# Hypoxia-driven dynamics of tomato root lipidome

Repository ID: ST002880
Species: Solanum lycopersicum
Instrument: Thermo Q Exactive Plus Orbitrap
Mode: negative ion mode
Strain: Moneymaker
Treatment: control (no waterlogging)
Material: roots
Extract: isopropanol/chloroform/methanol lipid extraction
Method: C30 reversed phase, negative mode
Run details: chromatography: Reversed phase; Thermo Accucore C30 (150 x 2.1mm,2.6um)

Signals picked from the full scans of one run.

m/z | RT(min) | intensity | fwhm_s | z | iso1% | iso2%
373.082 | 0.91 | 1.6e5 | 6 | - | - | -
263.992 | 0.91 | 1.6e5 | 11 | - | - | -
178.962 | 0.91 | 1.5e5 | 6 | - | - | -
231.974 | 0.91 | 1.3e5 | 6 | - | - | -
275.017 | 0.91 | 1.0e5 | 6 | - | - | -
112.991 | 0.91 | 9.2e4 | 6 | - | - | -
134.864 | 0.94 | 5.0e5 | 9 | - | - | -
319.028 | 0.94 | 4.3e5 | 12 | - | - | -
136.862 | 0.94 | 2.7e5 | 8 | - | - | -
191.019 | 0.94 | 2.5e5 | 8 | - | - | -
250.130 | 0.94 | 1.5e5 | 6 | - | - | -
198.945 | 0.94 | 1.3e5 | 8 | - | - | -
113.023 | 0.96 | 5.8e5 | 15 | - | - | -
261.914 | 0.96 | 3.8e5 | 12 | - | - | -
223.018 | 0.96 | 3.3e5 | 9 | - | - | -
215.005 | 0.96 | 2.9e5 | 6 | - | - | -
177.019 | 0.96 | 2.8e5 | 8 | - | - | -
167.034 | 0.96 | 2.1e5 | 14 | - | - | -
189.076 | 0.96 | 2.0e5 | 9 | - | - | -
172.024 | 0.96 | 1.8e5 | 9 | - | - | -
165.019 | 0.96 | 1.7e5 | 8 | - | - | -
147.055 | 0.99 | 5.8e5 | 8 | - | - | -
283.076 | 0.99 | 5.6e5 | 9 | - | - | -
146.900 | 0.99 | 5.5e5 | 6 | - | - | -
147.065 | 0.99 | 5.1e5 | 9 | - | - | -
230.981 | 0.99 | 4.9e5 | 16 | - | - | -
192.889 | 0.99 | 4.8e5 | 6 | - | - | -
138.868 | 0.99 | 4.7e5 | 6 | - | - | -
225.061 | 0.99 | 4.5e5 | 16 | - | - | -
280.076 | 0.99 | 4.3e5 | 12 | - | - | -
215.092 | 0.99 | 4.3e5 | 11 | - | - | -
184.857 | 0.99 | 4.2e5 | 6 | - | - | -
143.070 | 0.99 | 4.2e5 | 14 | - | - | -
227.092 | 0.99 | 3.8e5 | 9 | - | - | -
225.034 | 0.99 | 3.8e5 | 8 | - | - | -
281.046 | 0.99 | 3.7e5 | 12 | - | - | -
171.065 | 0.99 | 3.5e5 | 13 | - | - | -
235.055 | 0.99 | 3.4e5 | 6 | - | - | -
277.066 | 0.99 | 3.3e5 | 12 | - | - | -
138.870 | 0.99 | 3.2e5 | 6 | - | - | -
149.023 | 0.99 | 3.2e5 | 8 | - | - | -
181.050 | 0.99 | 3.2e5 | 11 | - | - | -
203.092 | 0.99 | 3.1e5 | 11 | - | - | -
177.012 | 0.99 | 2.9e5 | 9 | - | - | -
301.130 | 0.99 | 2.8e5 | 9 | - | - | -
347.163 | 0.99 | 2.8e5 | 9 | - | - | -
231.087 | 0.99 | 2.7e5 | 11 | - | - | -
128.034 | 0.99 | 2.7e5 | 19 | - | - | -
312.125 | 0.99 | 2.5e5 | 12 | - | - | -
221.039 | 0.99 | 2.5e5 | 9 | - | - | -
235.097 | 0.99 | 2.5e5 | 11 | - | - | -
270.057 | 0.99 | 2.4e5 | 6 | - | - | -
245.103 | 0.99 | 2.4e5 | 13 | - | - | -
278.088 | 0.99 | 2.1e5 | 12 | - | - | -
327.145 | 0.99 | 2.0e5 | 9 | - | - | -
143.034 | 0.99 | 2.0e5 | 16 | - | - | -
189.057 | 0.99 | 2.0e5 | 6 | - | - | -
172.097 | 0.99 | 1.8e5 | 8 | - | - | -
239.077 | 0.99 | 1.7e5 | 14 | - | - | -
130.943 | 1.01 | 6.1e5 | 8 | - | - | -
213.113 | 1.01 | 6.0e5 | 9 | - | - | -
299.150 | 1.01 | 6.0e5 | 14 | - | - | -
283.155 | 1.01 | 6.0e5 | 14 | - | - | -
238.072 | 1.01 | 6.0e5 | 9 | - | - | -
248.039 | 1.01 | 5.9e5 | 11 | - | - | -
243.124 | 1.01 | 5.7e5 | 9 | - | - | -
175.097 | 1.01 | 5.7e5 | 11 | - | - | -
217.108 | 1.01 | 5.6e5 | 11 | - | - | -
239.093 | 1.01 | 5.6e5 | 9 | - | - | -
117.054 | 1.01 | 5.6e5 | 9 | - | - | -
243.968 | 1.01 | 5.5e5 | 6 | - | - | -
205.044 | 1.01 | 5.4e5 | 8 | - | - | -
343.112 | 1.01 | 5.4e5 | 9 | - | - | -
204.036 | 1.01 | 5.4e5 | 6 | - | - | -
225.072 | 1.01 | 5.3e5 | 9 | - | - | -
197.081 | 1.01 | 5.1e5 | 11 | - | - | -
189.113 | 1.01 | 5.0e5 | 8 | - | - | -
159.027 | 1.01 | 4.8e5 | 6 | - | - | -
341.197 | 1.01 | 4.8e5 | 11 | - | - | -
343.213 | 1.01 | 4.7e5 | 16 | - | - | -
239.087 | 1.01 | 4.4e5 | 6 | - | - | -
115.039 | 1.01 | 4.3e5 | 11 | - | - | -
259.055 | 1.01 | 4.3e5 | 6 | - | - | -
261.135 | 1.01 | 4.2e5 | 12 | - | - | -
285.135 | 1.01 | 4.2e5 | 17 | - | - | -
230.987 | 1.01 | 4.1e5 | 6 | - | - | -
271.155 | 1.01 | 4.0e5 | 9 | - | - | -
357.193 | 1.01 | 4.0e5 | 9 | - | - | -
268.907 | 1.01 | 3.9e5 | 8 | - | - | -
275.150 | 1.01 | 3.8e5 | 8 | - | - | -
114.937 | 1.01 | 3.7e5 | 11 | - | - | -
197.020 | 1.01 | 3.6e5 | 11 | - | - | -
257.103 | 1.01 | 3.5e5 | 6 | - | - | -
267.124 | 1.01 | 3.4e5 | 8 | - | - | -
186.113 | 1.01 | 3.4e5 | 16 | - | - | -
167.107 | 1.01 | 3.2e5 | 8 | - | - | -
227.071 | 1.01 | 3.2e5 | 9 | - | - | -
229.108 | 1.01 | 3.2e5 | 6 | - | - | -
209.094 | 1.01 | 3.1e5 | 8 | - | - | -
285.171 | 1.01 | 3.1e5 | 19 | - | - | -
325.166 | 1.01 | 2.9e5 | 16 | - | - | -
177.055 | 1.01 | 2.9e5 | 6 | - | - | -
363.139 | 1.01 | 2.9e5 | 9 | - | - | -
327.182 | 1.01 | 2.9e5 | 16 | - | - | -
225.149 | 1.01 | 2.8e5 | 17 | - | - | -
114.023 | 1.01 | 2.7e5 | 6 | - | - | -
355.177 | 1.01 | 2.6e5 | 13 | - | - | -
168.029 | 1.01 | 2.6e5 | 6 | - | - | -
273.135 | 1.01 | 2.6e5 | 9 | - | - | -
317.097 | 1.01 | 2.6e5 | 6 | - | - | -
165.055 | 1.01 | 2.5e5 | 9 | - | - | -
343.177 | 1.01 | 2.5e5 | 14 | - | - | -
231.124 | 1.01 | 2.5e5 | 11 | - | - | -
195.066 | 1.01 | 2.5e5 | 9 | - | - | -
241.108 | 1.01 | 2.4e5 | 14 | - | - | -
331.085 | 1.01 | 2.4e5 | 6 | - | - | -
297.135 | 1.01 | 2.4e5 | 8 | - | - | -
251.129 | 1.01 | 2.3e5 | 9 | - | - | -
155.070 | 1.01 | 2.2e5 | 8 | - | - | -
315.144 | 1.01 | 2.2e5 | 13 | - | - | -
249.034 | 1.01 | 2.2e5 | 11 | - | - | -
103.039 | 1.01 | 2.1e5 | 17 | - | - | -
271.119 | 1.01 | 2.1e5 | 8 | - | - | -
289.130 | 1.01 | 2.0e5 | 11 | - | - | -
358.131 | 1.01 | 2.0e5 | 16 | - | - | -
156.066 | 1.01 | 1.8e5 | 6 | - | - | -
279.904 | 1.01 | 1.7e5 | 11 | - | - | -
275.086 | 1.01 | 1.7e5 | 11 | - | - | -
249.061 | 1.01 | 1.7e5 | 11 | - | - | -
183.066 | 1.01 | 1.6e5 | 12 | - | - | -
367.177 | 1.01 | 1.6e5 | 6 | - | - | -
481.229 | 1.04 | 6.2e5 | 6 | - | - | -
112.939 | 1.04 | 6.0e5 | 9 | - | - | -
262.959 | 1.04 | 5.9e5 | 6 | - | - | -
205.014 | 1.04 | 5.8e5 | 8 | - | - | -
316.958 | 1.04 | 5.7e5 | 6 | - | - | -
204.017 | 1.04 | 5.2e5 | 6 | - | - | -
329.097 | 1.04 | 4.6e5 | 8 | - | - | -
257.140 | 1.04 | 4.0e5 | 11 | - | - | -
361.123 | 1.04 | 3.9e5 | 9 | - | - | -
157.086 | 1.04 | 3.7e5 | 9 | - | - | -
289.102 | 1.04 | 3.7e5 | 8 | - | - | -
259.065 | 1.04 | 3.6e5 | 11 | - | - | -
245.139 | 1.04 | 3.5e5 | 11 | - | - | -
203.128 | 1.04 | 3.2e5 | 6 | - | - | -
135.044 | 1.04 | 3.1e5 | 6 | - | - | -
305.118 | 1.04 | 3.1e5 | 9 | - | - | -
394.188 | 1.04 | 2.8e5 | 14 | - | - | -
273.171 | 1.04 | 2.7e5 | 14 | - | - | -
373.224 | 1.04 | 2.6e5 | 11 | - | - | -
317.161 | 1.04 | 2.5e5 | 11 | - | - | -
415.235 | 1.04 | 2.3e5 | 9 | - | - | -
154.014 | 1.04 | 2.2e5 | 13 | - | - | -
200.129 | 1.04 | 2.1e5 | 6 | - | - | -
259.155 | 1.04 | 2.1e5 | 10 | - | - | -
401.154 | 1.04 | 2.0e5 | 9 | - | - | -
281.140 | 1.04 | 2.0e5 | 14 | - | - | -
431.229 | 1.04 | 1.8e5 | 13 | - | - | -
341.161 | 1.04 | 1.8e5 | 13 | - | - | -
323.151 | 1.04 | 1.7e5 | 9 | - | - | -
383.208 | 1.04 | 1.6e5 | 8 | - | - | -
331.113 | 1.07 | 6.1e5 | 9 | - | - | -
255.124 | 1.07 | 6.0e5 | 11 | - | - | -
214.145 | 1.07 | 5.3e5 | 11 | - | - | -
419.012 | 1.07 | 5.1e5 | 9 | - | - | -
645.268 | 1.07 | 5.0e5 | 6 | - | - | -
302.022 | 1.07 | 4.6e5 | 6 | - | - | -
323.187 | 1.07 | 3.7e5 | 13 | - | - | -
337.131 | 1.07 | 3.3e5 | 8 | - | - | -
146.922 | 1.07 | 3.1e5 | 9 | - | - | -
311.151 | 1.07 | 2.9e5 | 11 | - | - | -
389.154 | 1.07 | 2.9e5 | 11 | - | - | -
397.223 | 1.07 | 2.8e5 | 14 | - | - | -
178.020 | 1.07 | 2.8e5 | 13 | - | - | -
425.255 | 1.07 | 2.7e5 | 11 | - | - | -
387.175 | 1.07 | 2.6e5 | 13 | - | - | -
179.071 | 1.07 | 2.5e5 | 16 | - | - | -
459.261 | 1.07 | 2.5e5 | 8 | - | - | -
301.202 | 1.07 | 2.2e5 | 8 | - | - | -
299.187 | 1.07 | 2.2e5 | 13 | - | - | -
359.208 | 1.07 | 2.1e5 | 8 | - | - | -
427.170 | 1.07 | 2.0e5 | 6 | - | - | -
355.112 | 1.07 | 1.3e5 | 19 | - | - | -
164.017 | 1.09 | 5.6e5 | 11 | - | - | -
375.139 | 1.09 | 5.5e5 | 14 | - | - | -
307.155 | 1.09 | 5.4e5 | 9 | - | - | -
431.202 | 1.09 | 4.5e5 | 8 | - | - | -
199.133 | 1.09 | 4.4e5 | 11 | - | - | -
403.170 | 1.09 | 4.2e5 | 10 | - | - | -
375.021 | 1.09 | 4.0e5 | 6 | - | - | -
449.211 | 1.09 | 3.6e5 | 6 | - | - | -
166.978 | 1.09 | 3.5e5 | 8 | - | - | -
233.075 | 1.09 | 3.5e5 | 8 | - | - | -
279.160 | 1.09 | 3.3e5 | 11 | - | - | -
115.075 | 1.09 | 3.1e5 | 14 | - | - | -
303.118 | 1.09 | 3.1e5 | 16 | - | - | -
285.117 | 1.09 | 3.0e5 | 6 | - | - | -
353.197 | 1.09 | 2.9e5 | 14 | - | - | -
371.144 | 1.09 | 2.4e5 | 11 | - | - | -
321.171 | 1.09 | 2.3e5 | 10 | - | - | -
